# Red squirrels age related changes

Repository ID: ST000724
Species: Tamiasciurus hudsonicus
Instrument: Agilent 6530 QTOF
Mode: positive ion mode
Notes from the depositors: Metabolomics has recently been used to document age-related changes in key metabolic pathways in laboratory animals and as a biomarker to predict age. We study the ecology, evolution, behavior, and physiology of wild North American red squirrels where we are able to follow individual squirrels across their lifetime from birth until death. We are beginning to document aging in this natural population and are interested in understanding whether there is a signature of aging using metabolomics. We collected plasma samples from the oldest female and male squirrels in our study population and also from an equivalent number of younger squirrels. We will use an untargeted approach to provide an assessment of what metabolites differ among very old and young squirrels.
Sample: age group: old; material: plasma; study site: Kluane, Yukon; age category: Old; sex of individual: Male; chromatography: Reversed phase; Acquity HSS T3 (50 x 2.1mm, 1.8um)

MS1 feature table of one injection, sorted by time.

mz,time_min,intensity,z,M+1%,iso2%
402.286,14.88,5.5e3,1,29,-
143.961,14.92,5.7e3,-,-,-
373.186,14.95,5.3e3,1,21,-
283.189,14.95,3.4e3,1,20,-
297.169,14.98,4.6e3,-,-,-
221.117,15.02,7.8e3,1,14,-
209.118,15.04,1.4e4,1,15,-
267.205,15.04,8.6e3,-,-,-
301.216,15.04,7.5e3,1,22,-
535.252,15.04,5.6e3,1,36,-
249.111,15.05,1.2e4,1,16,-
199.134,15.10,1.1e4,1,16,-
158.006,15.10,3.1e3,-,-,-
228.160,15.13,5.1e3,-,-,-
233.152,15.14,1.7e4,-,-,-
193.158,15.14,5.3e3,-,-,-
297.169,15.14,3.3e3,-,-,-
175.148,15.15,3.3e3,-,-,-
245.079,15.15,1.3e4,-,-,-
177.055,15.15,5.5e3,-,-,-
235.132,15.16,6.2e3,-,-,-
363.216,15.16,3.0e3,1,33,-
263.068,15.17,3.0e3,-,-,-
475.233,15.20,5.4e3,-,-,-
347.186,15.20,3.8e3,1,29,-
301.126,15.21,4.0e3,-,-,-
361.202,15.21,3.9e3,-,-,-
149.132,15.21,3.6e3,-,-,-
788.339,15.21,3.2e3,1,74,-
135.115,15.22,1.7e4,1,11,-
751.392,15.22,1.3e4,1,43,16
485.279,15.22,1.2e4,1,29,9
269.113,15.22,1.1e4,1,19,-
330.078,15.22,1.1e4,-,-,-
129.054,15.22,1.1e4,1,10,-
461.312,15.22,1.0e4,1,27,-
258.120,15.22,8.0e3,2,33,-
773.373,15.22,7.3e3,1,38,15
177.126,15.22,6.3e3,-,-,-
135.559,15.22,5.8e3,-,-,-
507.265,15.22,4.2e3,-,-,-
252.130,15.22,4.1e3,2,30,-
237.167,15.22,3.9e3,1,15,-
111.044,15.22,3.2e3,-,-,-
299.137,15.22,3.2e3,-,-,-
316.107,15.23,1.1e4,1,21,-
275.124,15.23,9.1e3,1,19,-
273.130,15.23,7.4e3,-,-,-
527.258,15.23,6.5e3,1,32,-
521.242,15.23,4.9e3,1,33,-
767.359,15.23,4.5e3,1,36,-
259.121,15.23,3.3e3,2,38,-
369.153,15.34,1.1e4,1,19,-
143.963,15.34,5.8e3,-,-,-
344.244,15.35,7.6e3,-,-,-
353.164,15.37,3.7e3,-,-,-
158.007,15.39,3.0e3,-,-,-
317.210,15.43,3.1e3,-,-,-
180.136,15.44,9.5e3,-,-,-
255.158,15.45,4.3e3,1,21,-
209.119,15.46,4.9e3,-,-,-
267.161,15.47,7.9e3,1,22,-
207.135,15.55,9.1e3,1,18,-
167.142,15.55,4.4e3,1,15,-
255.159,15.56,8.7e3,1,21,-
273.170,15.57,1.4e4,1,18,-
237.148,15.57,4.0e3,-,-,-
193.158,15.57,3.6e3,-,-,-
233.151,15.58,7.4e3,-,-,-
387.215,15.59,1.8e4,1,23,-
382.259,15.59,3.2e3,-,-,-
365.232,15.60,7.9e3,1,26,-
194.118,15.60,1.5e4,-,-,-
347.222,15.61,2.0e4,1,24,-
369.205,15.61,7.6e3,1,26,-
271.085,15.61,5.4e3,-,-,-
133.558,15.61,3.5e3,-,-,-
361.203,15.67,3.0e3,-,-,-
251.126,15.72,8.3e3,1,15,-
329.213,15.76,3.8e3,-,-,-
465.173,15.77,4.3e3,1,27,-
347.221,15.78,5.8e3,-,-,-
382.259,15.78,5.0e3,1,31,-
365.233,15.79,1.0e4,1,24,-
382.257,15.79,6.1e3,1,25,-
281.173,15.80,6.8e3,1,21,-
315.135,15.80,4.3e3,-,-,-
337.237,15.80,5.4e3,1,24,-
241.179,15.80,4.9e3,-,-,-
535.252,15.80,4.7e3,1,32,-
223.165,15.80,3.3e3,-,-,-
315.139,15.81,4.9e3,-,-,-
107.029,15.84,3.1e3,-,-,-
143.960,15.85,6.5e3,-,-,-
177.163,15.85,3.4e3,-,-,-
211.131,15.90,1.2e4,-,-,-
353.196,15.91,4.8e3,-,-,-
171.138,15.91,3.6e3,1,14,-
335.222,15.92,6.4e3,-,-,-
272.186,15.93,9.9e3,1,18,-
